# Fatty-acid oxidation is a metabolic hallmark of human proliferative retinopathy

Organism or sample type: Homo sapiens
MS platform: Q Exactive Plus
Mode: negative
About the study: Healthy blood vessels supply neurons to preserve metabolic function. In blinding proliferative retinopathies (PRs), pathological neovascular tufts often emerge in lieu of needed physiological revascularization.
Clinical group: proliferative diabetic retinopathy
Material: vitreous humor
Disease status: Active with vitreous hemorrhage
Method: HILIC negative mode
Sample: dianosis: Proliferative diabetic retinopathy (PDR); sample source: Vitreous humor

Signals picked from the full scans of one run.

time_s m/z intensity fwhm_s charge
529 117.019 3.7e5 3 -
529 175.036 1.2e5 7 -
530 108.996 6.5e5 2 -
530 173.962 1.4e5 9 -
531 89.024 1.5e6 2 -
531 116.929 1.2e6 7 -
531 89.024 1.3e6 1 -
531 155.947 8.2e5 19 -
532 117.019 4.0e5 9 -
532 89.024 1.4e6 2 -
532 95.980 5.0e5 6 -
532 133.014 1.5e5 12 -
533 175.051 1.5e5 17 -
533 105.019 6.5e5 5 1
533 142.020 2.4e5 2 -
533 173.962 1.3e5 3 -
534 76.970 1.7e6 2 -
534 214.079 1.4e5 13 -
534 172.951 3.6e5 10 -
534 352.038 1.4e5 79 -
536 89.024 1.4e6 2 -
536 172.951 3.4e5 8 -
536 196.903 1.4e5 9 -
536 142.020 2.6e5 3 -
536 175.035 1.3e5 12 -
537 173.009 1.1e6 4 -
537 108.996 7.4e5 3 -
537 192.911 1.7e5 11 -
537 272.883 5.8e5 13 -
538 173.009 1.1e6 2 -
538 114.934 1.3e5 10 -
538 195.906 5.2e5 12 -
538 117.929 3.3e5 10 -
538 246.940 3.1e5 103 -
538 135.030 2.0e5 41 -
538 132.996 1.7e5 39 -
539 158.939 1.4e5 8 -
539 89.024 1.5e6 4 -
540 173.009 1.1e6 4 -
540 173.961 1.2e5 8 -
540 105.019 6.8e5 8 -
541 108.996 7.0e5 3 -
541 418.105 4.3e5 13 1
541 175.036 1.4e5 11 -
541 89.024 1.4e6 1 -
541 172.951 3.9e5 8 -
541 345.014 1.7e5 64 -
541 142.020 2.6e5 1 -
542 89.024 1.4e6 1 -
543 155.947 8.9e5 23 1
543 142.020 2.4e5 1 -
544 95.980 5.3e5 13 -
544 108.996 7.1e5 2 -
544 136.991 3.3e5 26 -
545 173.009 1.0e6 10 -
545 175.051 1.3e5 5 -
545 172.950 3.7e5 17 -
545 77.970 1.6e5 78 -
546 108.996 6.8e5 3 -
546 95.980 5.2e5 55 -
546 173.961 1.4e5 6 -
547 89.024 1.4e6 1 -
547 133.014 1.4e5 24 -
547 142.020 2.3e5 4 -
547 313.042 2.2e5 102 -
548 105.019 6.7e5 3 -
549 108.996 6.8e5 3 -
549 142.020 2.3e5 3 -
550 173.961 1.3e5 10 -
550 115.004 3.4e5 8 -
551 105.019 6.5e5 4 -
551 156.991 1.6e5 30 -
551 108.996 5.9e5 1 -
551 172.952 3.6e5 9 -
551 212.067 2.5e5 11 -
551 142.020 2.2e5 1 -
552 172.964 4.0e5 34 -
552 73.029 1.4e5 28 -
553 108.996 5.6e5 2 -
553 142.020 2.6e5 4 -
553 312.987 1.8e5 103 1
554 119.017 3.3e5 6 -
554 105.019 6.1e5 6 -
554 175.051 1.2e5 6 -
556 143.743 1.3e5 101 -
557 172.951 3.6e5 6 -
557 175.035 1.2e5 5 -
557 89.024 1.7e6 9 -
557 116.929 7.8e5 3 -
557 175.052 1.2e5 2 -
559 175.050 1.3e5 7 -
559 76.970 1.3e6 1 -
559 325.019 1.3e5 34 -
561 142.020 2.3e5 3 -
561 401.078 1.4e6 13 -
561 235.921 1.3e5 37 -
561 175.051 1.2e5 8 -
562 108.996 3.6e5 5 -
562 105.019 6.2e5 5 -
562 203.023 1.3e5 92 -
563 402.082 3.2e5 12 -
563 119.017 3.1e5 18 -
563 352.858 1.4e5 38 -
563 142.020 2.6e5 2 -
563 116.929 7.7e5 8 -
563 115.040 1.3e5 16 -
564 176.043 8.3e5 16 -
564 76.970 1.4e6 5 -
564 172.951 3.5e5 11 -
564 108.996 3.8e5 3 -
565 172.968 1.8e5 61 -
567 212.067 1.7e5 6 -
567 89.024 1.7e6 2 -
567 172.951 4.5e5 4 -
568 76.970 1.5e6 1 -
568 108.996 3.9e5 7 -
569 116.929 5.6e5 8 -
569 173.962 1.7e5 3 -
569 89.024 1.6e6 2 -
569 205.035 6.6e5 7 1
569 105.019 4.9e5 15 -
569 172.951 3.8e5 7 -
569 172.952 3.1e5 4 -
569 155.947 8.6e5 15 -
570 172.966 4.4e5 111 -
570 175.025 4.1e5 6 -
570 87.009 6.8e5 1 -
570 142.020 2.2e5 5 -
571 89.024 1.7e6 1 -
572 89.024 1.7e6 3 -
572 129.019 1.5e6 2 -
572 112.012 6.2e5 2 -
572 191.004 2.3e5 6 -
572 410.083 1.6e5 15 -
573 191.010 1.2e6 4 -
573 130.087 1.5e5 24 -
573 173.961 1.3e5 5 -
573 76.970 1.4e6 4 -
573 85.029 1.2e6 3 -
574 112.012 1.2e6 2 1
574 147.030 5.8e5 7 -
574 131.035 2.0e5 10 -
574 130.999 2.8e5 6 -
574 241.051 1.4e5 2 -
574 213.002 2.1e5 5 -
574 202.987 1.8e5 96 -
574 294.994 1.4e5 2 -
574 273.010 1.3e5 4 -
574 288.988 2.1e5 4 -
574 116.072 1.8e5 3 -
575 103.040 1.4e5 3 -
577 172.950 3.8e5 4 -
578 115.004 3.2e5 36 -
578 212.064 3.0e5 3 -
578 89.024 1.6e6 2 -
579 173.962 1.3e5 4 -
580 212.065 2.4e5 4 -
582 103.004 1.4e5 16 -
583 89.024 1.6e6 4 -
583 173.961 1.6e5 15 -
584 105.019 5.1e5 1 -
584 172.950 4.3e5 7 -
584 117.019 4.0e5 21 -
584 212.065 2.0e5 10 -
584 142.020 2.4e5 13 -
585 313.042 1.9e5 59 1
585 172.951 4.0e5 6 -
585 195.051 1.5e5 62 -
585 246.940 2.5e5 69 -
586 105.019 5.5e5 3 -
587 136.991 3.7e5 51 -
587 173.009 1.3e6 4 -
587 177.047 1.3e5 66 -
587 89.024 1.7e6 2 -
587 105.019 5.0e5 2 -
587 408.284 1.3e5 7 -
587 76.970 1.5e6 5 -
587 172.966 4.3e5 22 -
587 135.030 1.7e5 17 -
588 85.029 5.4e5 2 -
588 142.020 1.6e5 2 -
589 89.024 1.5e6 2 -
589 76.970 1.5e6 3 -
591 111.009 1.4e6 2 -
591 142.020 1.9e5 11 -
591 89.024 1.7e6 2 -
591 130.023 4.4e5 3 -
592 86.033 1.9e5 4 -
592 174.012 6.8e5 5 1
592 89.024 1.7e6 1 -
593 105.019 5.2e5 9 -
593 132.996 1.6e5 42 -
594 172.951 4.0e5 3 -
594 212.065 1.9e5 7 -
594 76.970 1.6e6 4 -
594 89.024 1.6e6 3 -
594 155.947 8.5e5 23 -
595 212.065 2.1e5 20 -
595 172.968 1.8e5 4 -
596 266.046 2.7e5 11 1
